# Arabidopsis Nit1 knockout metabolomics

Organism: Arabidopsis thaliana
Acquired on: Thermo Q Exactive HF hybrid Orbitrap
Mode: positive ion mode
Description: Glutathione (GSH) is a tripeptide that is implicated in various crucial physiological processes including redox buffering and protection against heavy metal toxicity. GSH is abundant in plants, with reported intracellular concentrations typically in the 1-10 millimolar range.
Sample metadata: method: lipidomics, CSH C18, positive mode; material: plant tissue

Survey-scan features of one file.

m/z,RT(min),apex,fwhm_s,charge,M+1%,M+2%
410.779,3.22,4.8e5,6,2,66,-
816.518,3.22,3.4e5,2,-,-,-
830.555,3.22,3.0e6,3,1,49,11
301.141,3.22,2.4e6,4,1,17,-
436.342,3.22,2.0e6,4,1,26,-
413.267,3.22,1.7e6,5,1,27,-
478.390,3.22,8.7e5,6,1,30,-
565.405,3.22,6.6e5,3,1,44,-
754.467,3.22,5.4e5,2,-,-,-
852.537,3.22,3.7e5,3,1,33,-
975.566,3.23,1.1e6,2,1,59,25
181.122,3.24,1.7e6,7,1,13,-
806.457,3.24,1.6e6,3,1,42,12
527.338,3.25,1.2e6,3,1,31,-
190.620,3.25,1.1e6,3,-,-,-
827.493,3.25,7.3e5,2,-,-,-
190.625,3.25,7.0e5,2,-,-,-
1079.565,3.25,6.6e5,2,-,-,-
1079.898,3.25,5.3e5,2,-,-,-
190.870,3.25,4.8e5,2,-,-,-
829.509,3.25,1.6e6,3,1,54,18
140.068,3.25,1.0e6,1,-,-,-
820.550,3.25,9.8e5,9,1,65,-
1077.244,3.25,9.3e5,2,3,185,-
786.528,3.25,7.8e5,2,1,52,-
781.466,3.25,5.5e5,2,2,97,-
810.528,3.25,4.6e5,2,-,-,-
848.580,3.25,3.9e5,9,-,-,-
549.319,3.25,3.9e5,6,-,-,-
393.279,3.25,3.3e5,3,-,-,-
489.314,3.26,1.7e6,2,1,41,-
365.324,3.26,9.0e5,3,-,-,-
298.311,3.26,6.9e5,2,-,-,-
770.498,3.26,4.1e5,4,1,48,-
822.533,3.26,3.8e5,2,1,59,-
603.433,3.27,4.0e6,3,-,-,-
600.418,3.27,4.0e6,3,-,-,-
824.553,3.27,3.2e6,3,1,59,20
285.279,3.27,1.5e6,2,-,-,-
736.598,3.27,1.1e6,2,2,139,-
249.258,3.27,8.7e5,2,-,-,-
723.633,3.27,6.6e5,2,-,-,-
770.535,3.27,4.7e5,6,1,73,-
379.260,3.27,4.5e5,2,-,-,-
184.898,3.27,4.0e5,2,-,-,-
611.468,3.27,3.5e6,3,1,44,-
808.558,3.27,3.1e6,3,1,59,18
557.443,3.27,2.4e6,2,2,89,-
773.521,3.27,1.9e6,2,1,56,-
660.461,3.27,1.3e6,2,1,34,-
431.388,3.27,1.0e6,2,-,-,-
791.550,3.27,9.7e5,2,-,-,-
682.467,3.27,8.4e5,2,-,-,-
754.502,3.27,6.7e5,3,1,78,-
970.611,3.27,5.7e5,3,1,78,-
752.486,3.27,5.5e5,2,-,-,-
776.509,3.28,2.6e6,2,1,44,19
623.408,3.28,1.4e6,2,-,-,-
815.520,3.28,7.0e5,3,-,-,-
801.577,3.28,6.7e5,3,1,26,-
1055.337,3.28,6.0e5,1,-,-,-
471.381,3.28,4.1e5,3,-,-,-
790.560,3.29,9.3e5,3,-,-,-
420.290,3.29,7.0e5,2,-,-,-
828.576,3.29,4.3e5,2,-,-,-
1060.847,3.29,4.0e5,3,-,-,-
758.473,3.30,1.7e6,2,1,62,-
335.259,3.30,1.1e6,2,-,-,-
810.491,3.30,8.8e5,2,-,-,-
304.264,3.30,7.3e5,2,-,-,-
744.519,3.30,5.5e5,2,-,-,-
567.421,3.30,2.8e6,2,1,49,12
262.253,3.30,2.1e6,2,1,21,-
806.540,3.30,1.8e6,3,1,59,-
787.496,3.30,1.7e6,3,-,-,-
798.566,3.30,1.3e6,3,1,47,-
856.571,3.30,1.1e6,3,1,45,-
449.286,3.30,8.0e5,2,1,27,-
804.540,3.30,6.0e5,2,-,-,-
627.463,3.30,5.3e5,2,1,46,-
780.459,3.30,4.6e5,1,-,-,-
609.452,3.30,4.0e5,2,1,38,-
781.463,3.30,4.0e5,2,-,-,-
256.228,3.30,3.3e5,2,-,-,-
1066.238,3.31,2.2e6,2,3,187,-
427.781,3.31,8.9e5,2,2,43,-
1072.247,3.31,8.3e5,2,3,103,-
336.326,3.31,7.8e5,2,-,-,-
419.295,3.31,5.0e5,2,-,-,-
1073.901,3.31,4.0e5,2,-,-,-
817.472,3.32,2.4e6,2,1,43,12
756.482,3.32,6.5e5,2,1,37,-
281.165,3.32,5.9e5,35,-,-,-
353.248,3.32,5.8e5,2,-,-,-
568.380,3.32,5.5e5,2,-,-,-
247.167,3.32,4.9e5,9,-,-,-
214.080,3.33,1.2e6,8,-,-,-
214.070,3.33,4.3e5,5,-,-,-
628.196,3.34,1.2e6,2,1,45,35
214.102,3.34,1.1e6,11,-,-,-
441.797,3.34,4.9e5,4,2,46,-
882.587,3.34,4.7e5,3,1,57,24
730.467,3.34,4.4e5,2,1,46,-
788.545,3.35,1.5e6,2,1,39,-
843.523,3.35,5.3e5,2,1,49,28
366.264,3.35,8.6e5,9,-,-,-
664.456,3.35,4.0e5,3,1,42,-
226.952,3.35,3.9e5,7,-,-,-
324.217,3.36,3.9e6,8,1,18,-
814.522,3.36,8.9e5,2,1,68,-
312.327,3.36,8.6e5,2,-,-,-
1007.556,3.36,3.4e5,2,-,-,-
813.514,3.37,7.4e5,4,-,-,-
401.342,3.38,5.3e5,3,1,37,-
214.106,3.38,4.9e5,11,-,-,-
657.435,3.39,8.6e5,2,-,-,-
686.477,3.39,5.0e5,3,1,53,-
703.509,3.39,3.8e5,3,2,67,-
854.593,3.39,3.4e5,3,1,59,-
765.456,3.40,1.5e6,3,1,43,13
652.480,3.40,1.2e6,2,1,43,-
760.501,3.40,5.2e5,3,1,51,-
840.540,3.40,4.9e5,4,1,49,-
680.511,3.40,3.9e5,2,-,-,-
814.560,3.41,7.2e5,3,1,40,17
584.421,3.41,6.3e5,3,-,-,-
681.495,3.41,6.1e5,2,2,71,-
746.499,3.41,5.2e5,2,1,38,24
419.766,3.41,3.3e5,2,2,61,-
583.415,3.41,8.1e5,6,-,-,-
659.483,3.41,7.5e5,2,2,72,-
776.509,3.41,6.1e5,2,1,49,-
569.458,3.41,5.7e5,2,1,40,-
851.469,3.41,5.2e5,2,-,-,-
565.405,3.41,4.3e5,3,-,-,-
830.511,3.42,1.1e6,2,1,53,-
846.514,3.42,8.4e5,2,1,42,-
795.535,3.42,4.3e5,1,-,-,-
678.494,3.43,1.4e6,2,-,-,-
587.467,3.44,2.6e6,2,1,51,-
730.467,3.44,1.9e6,2,-,-,-
788.545,3.44,1.8e6,5,1,55,-
822.566,3.44,1.6e6,2,1,39,-
605.479,3.44,1.6e6,2,-,-,-
308.246,3.44,1.3e6,1,-,-,-
767.531,3.44,1.2e6,2,1,41,-
267.211,3.44,8.9e5,2,-,-,-
462.344,3.44,7.4e5,2,-,-,-
411.786,3.44,7.0e5,5,2,40,-
582.406,3.44,6.8e5,4,-,-,-
157.101,3.44,6.1e5,2,-,-,-
752.448,3.44,5.3e5,2,-,-,-
335.259,3.44,5.3e5,2,-,-,-
953.581,3.44,4.5e5,4,1,73,-
137.857,3.44,3.7e6,2,-,-,-
138.104,3.44,2.2e6,2,-,-,-
138.108,3.44,1.6e6,2,-,-,-
471.362,3.44,1.5e6,2,1,43,-
1119.855,3.44,1.2e6,2,1,89,-
128.062,3.44,1.2e6,2,-,-,-
145.101,3.44,1.2e6,2,-,-,-
333.258,3.44,1.1e6,2,-,-,-
411.305,3.44,9.8e5,2,-,-,-
193.159,3.44,8.7e5,2,-,-,-
615.957,3.44,8.0e5,2,-,-,-
349.253,3.44,7.9e5,2,-,-,-
219.175,3.44,7.3e5,3,-,-,-
133.101,3.44,7.3e5,2,-,-,-
135.117,3.44,7.1e5,2,-,-,-
165.070,3.44,6.8e5,2,-,-,-
142.078,3.44,5.9e5,2,-,-,-
179.086,3.44,3.8e5,3,-,-,-
345.258,3.45,4.0e6,2,1,22,-
307.242,3.45,3.5e6,2,-,-,-
167.034,3.45,3.2e6,2,-,-,-
549.411,3.45,3.1e6,2,-,-,-
492.405,3.45,3.1e6,2,1,38,-
627.478,3.45,2.8e6,2,1,39,-
209.081,3.45,2.7e6,2,-,-,-
429.316,3.45,2.5e6,2,1,39,-
875.632,3.45,2.1e6,2,2,136,-
550.414,3.45,2.1e6,2,-,-,-
191.070,3.45,1.9e6,2,-,-,-
175.148,3.45,1.9e6,2,-,-,-
121.029,3.45,1.8e6,2,-,-,-
261.149,3.45,1.7e6,2,-,-,-
435.322,3.45,1.3e6,2,1,19,-
321.258,3.45,1.0e6,2,-,-,-
464.374,3.45,9.7e5,2,-,-,-
141.070,3.45,9.1e5,2,-,-,-
803.545,3.45,8.6e5,2,-,-,-
201.164,3.45,8.1e5,3,-,-,-
285.222,3.45,6.8e5,2,-,-,-
424.794,3.45,6.3e5,5,2,65,-
169.101,3.45,5.6e5,2,-,-,-
429.240,3.45,5.3e5,2,-,-,-
183.117,3.45,5.1e5,3,-,-,-
966.632,3.45,4.8e5,3,-,-,-
223.148,3.45,4.8e5,3,-,-,-
593.443,3.46,8.3e5,2,-,-,-
